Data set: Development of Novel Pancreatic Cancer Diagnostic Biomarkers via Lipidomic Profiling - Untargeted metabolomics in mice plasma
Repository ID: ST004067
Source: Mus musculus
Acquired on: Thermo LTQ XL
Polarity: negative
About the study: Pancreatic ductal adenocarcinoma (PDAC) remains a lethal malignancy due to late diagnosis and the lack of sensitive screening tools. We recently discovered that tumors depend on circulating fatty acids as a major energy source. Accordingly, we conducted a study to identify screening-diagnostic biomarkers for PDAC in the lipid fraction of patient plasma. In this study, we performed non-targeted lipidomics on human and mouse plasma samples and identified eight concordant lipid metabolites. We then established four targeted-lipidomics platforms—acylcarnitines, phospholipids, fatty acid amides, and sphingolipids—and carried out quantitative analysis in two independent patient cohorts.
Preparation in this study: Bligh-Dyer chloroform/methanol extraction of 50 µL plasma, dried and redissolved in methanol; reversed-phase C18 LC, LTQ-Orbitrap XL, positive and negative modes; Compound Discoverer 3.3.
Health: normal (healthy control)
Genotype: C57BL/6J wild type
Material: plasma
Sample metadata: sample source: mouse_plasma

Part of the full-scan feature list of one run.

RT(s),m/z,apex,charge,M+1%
395,285.241,2.0e4,-,-
396,173.117,2.3e4,-,-
399,186.981,1.1e5,-,-
399,250.143,8.1e4,-,-
399,174.961,7.9e4,-,-
399,826.553,6.6e4,1,49
399,206.987,3.2e4,-,-
400,171.019,2.0e4,-,-
401,423.300,2.2e4,-,-
402,160.946,3.1e4,-,-
402,192.972,3.3e4,-,-
402,239.065,2.6e4,-,-
404,461.343,3.5e4,-,-
405,747.559,1.2e5,1,45
406,138.019,1.8e4,-,-
407,171.019,2.0e4,-,-
409,102.975,1.4e5,-,-
409,110.984,5.0e4,-,-
409,152.994,2.0e4,-,-
409,115.545,1.9e4,-,-
410,137.971,2.1e4,-,-
412,850.553,4.9e4,-,-
412,425.397,1.6e4,-,-
413,762.502,8.7e4,1,52
415,356.278,2.6e4,-,-
417,582.505,1.2e5,1,38
417,826.554,6.3e4,1,47
419,115.550,2.3e4,-,-
419,327.180,2.0e4,-,-
420,738.501,5.1e4,1,41
425,402.309,1.6e4,-,-
425,537.323,1.4e4,-,-
425,802.554,8.6e4,1,46
426,764.517,3.4e4,1,51
428,714.502,4.2e4,1,37
429,299.257,1.1e4,-,-
430,229.024,1.5e4,-,-
434,206.987,4.0e4,-,-
434,747.510,2.2e4,-,-
435,186.981,1.2e5,-,-
435,829.573,2.7e4,-,-
436,174.961,9.7e4,-,-
437,160.946,5.9e4,-,-
437,192.972,5.5e4,-,-
439,746.507,7.2e4,-,-
440,521.329,1.7e5,-,-
441,411.381,1.5e5,-,-
441,439.412,1.1e5,-,-
441,828.570,9.0e4,-,-
442,495.319,7.1e5,-,-
442,772.522,1.7e5,-,-
442,115.544,1.6e5,-,-
442,168.988,1.4e5,-,-
442,146.238,1.3e5,-,-
442,243.195,9.6e4,-,-
442,112.985,1.9e5,-,-
442,102.975,1.8e5,-,-
442,285.241,1.4e5,-,-
442,313.272,1.3e5,-,-
442,257.210,1.2e5,-,-
444,722.506,1.2e6,1,44
444,469.320,9.4e5,1,33
444,496.323,2.2e5,-,-
444,299.257,1.5e5,-,-
444,453.428,1.1e5,-,-
444,369.335,8.8e4,-,-
445,215.008,1.9e5,-,-
445,515.436,1.8e5,-,-
445,146.233,1.8e5,-,-
445,303.231,1.6e5,-,-
445,740.517,1.6e5,-,-
445,327.288,1.4e5,-,-
445,341.303,1.3e5,-,-
446,355.319,1.0e5,-,-
446,748.522,3.4e5,1,45
446,271.226,1.2e5,-,-
447,77.340,1.2e5,-,-
448,172.966,4.2e5,-,-
448,160.946,7.8e4,-,-
448,192.972,7.5e4,-,-
453,112.985,5.5e4,-,-
456,173.117,2.8e4,-,-
457,816.569,3.0e4,-,-
458,669.573,2.3e4,-,-
458,171.019,1.9e4,-,-
458,138.019,2.4e4,-,-
460,778.553,3.7e4,-,-
460,329.195,2.2e4,-,-
460,174.961,8.0e4,-,-
462,171.019,1.6e4,-,-
462,137.981,1.6e4,-,-
463,115.551,1.7e4,-,-
467,804.569,7.3e4,1,44
467,790.533,1.4e4,-,-
473,495.348,5.0e4,-,-
473,360.336,1.8e4,-,-
473,146.234,1.4e4,-,-
476,854.584,4.2e4,1,62
476,572.428,2.1e4,-,-
476,496.353,1.5e4,-,-
477,229.024,1.8e4,-,-
479,766.534,4.8e4,1,44
479,160.946,1.6e4,-,-
479,206.987,3.6e4,-,-
485,137.978,1.8e4,-,-
488,742.533,2.4e4,-,-
489,102.975,1.5e5,-,-
491,830.585,8.1e4,1,50
492,186.981,1.4e5,-,-
492,174.961,1.2e5,-,-
492,206.987,4.2e4,-,-
492,152.994,2.2e4,-,-
492,144.951,2.1e4,-,-
493,146.230,1.9e4,-,-
494,192.972,3.6e4,-,-
495,200.997,2.3e4,-,-
496,173.117,3.6e4,-,-
496,669.574,2.2e4,-,-
498,198.965,2.1e4,-,-
501,250.143,9.1e4,-,-
501,187.004,4.4e4,-,-
501,187.133,3.3e4,-,-
501,201.148,3.1e4,-,-
501,138.019,3.0e4,-,-
501,154.973,2.9e4,-,-
501,313.272,2.4e4,-,-
501,327.288,2.2e4,-,-
501,157.011,4.0e4,-,-
501,239.066,3.3e4,-,-
501,139.006,2.5e4,-,-
507,186.981,6.2e4,-,-
507,750.538,2.7e4,-,-
507,200.997,2.6e4,-,-
507,152.994,1.9e4,-,-
507,102.975,4.3e4,-,-
509,160.946,3.4e4,-,-
509,856.599,6.1e4,-,-
511,543.468,4.9e4,-,-
511,857.604,2.8e4,-,-
515,609.553,4.4e4,-,-
515,285.241,3.8e4,-,-
515,243.195,3.6e4,-,-
515,201.148,3.4e4,-,-
515,257.210,3.0e4,-,-
518,115.544,4.9e4,-,-
518,146.237,4.2e4,-,-
518,139.006,3.6e4,-,-
518,229.179,3.3e4,-,-
518,313.273,2.6e4,-,-
518,187.133,4.1e4,-,-
518,299.257,3.1e4,-,-
518,271.226,3.0e4,-,-
522,112.985,2.4e5,-,-
522,248.959,4.5e4,-,-
522,180.972,3.7e4,-,-
522,159.102,2.4e4,-,-
522,127.037,2.2e4,-,-
523,157.011,5.8e4,-,-
525,198.965,2.3e4,-,-
526,844.600,2.7e4,-,-
526,145.086,2.6e4,-,-
528,131.071,2.2e4,-,-
530,115.556,3.7e4,-,-
534,192.972,2.9e4,-,-
534,806.584,2.5e4,-,-
536,172.966,2.7e5,-,-
536,110.984,5.8e4,-,-
537,200.997,2.5e4,-,-
539,832.601,8.4e4,1,46
539,174.961,4.5e4,-,-
539,160.946,2.7e4,-,-
540,186.981,6.8e4,-,-
541,137.971,1.7e4,-,-
542,102.975,4.0e4,-,-
542,138.009,2.4e4,-,-
542,152.994,1.8e4,-,-
543,115.579,2.4e4,-,-
545,171.019,1.7e4,-,-
548,638.569,4.7e4,-,-
548,664.583,4.6e4,-,-
550,855.653,3.5e4,-,-
552,115.568,3.0e4,-,-
554,215.008,6.4e4,-,-
557,186.981,3.2e4,-,-
557,115.577,3.0e4,-,-
557,138.019,2.7e4,-,-
557,187.133,2.9e4,-,-
560,173.117,5.1e4,-,-
560,201.148,3.2e4,-,-
564,157.011,5.3e4,-,-
564,229.179,4.4e4,-,-
564,664.584,4.0e4,-,-
564,299.257,3.6e4,-,-
564,187.133,3.6e4,-,-
564,102.956,2.6e4,-,-
566,690.599,1.2e5,1,48
574,146.276,3.5e4,-,-
574,313.273,3.1e4,-,-
576,527.443,1.1e5,1,46
576,828.650,6.8e4,1,50
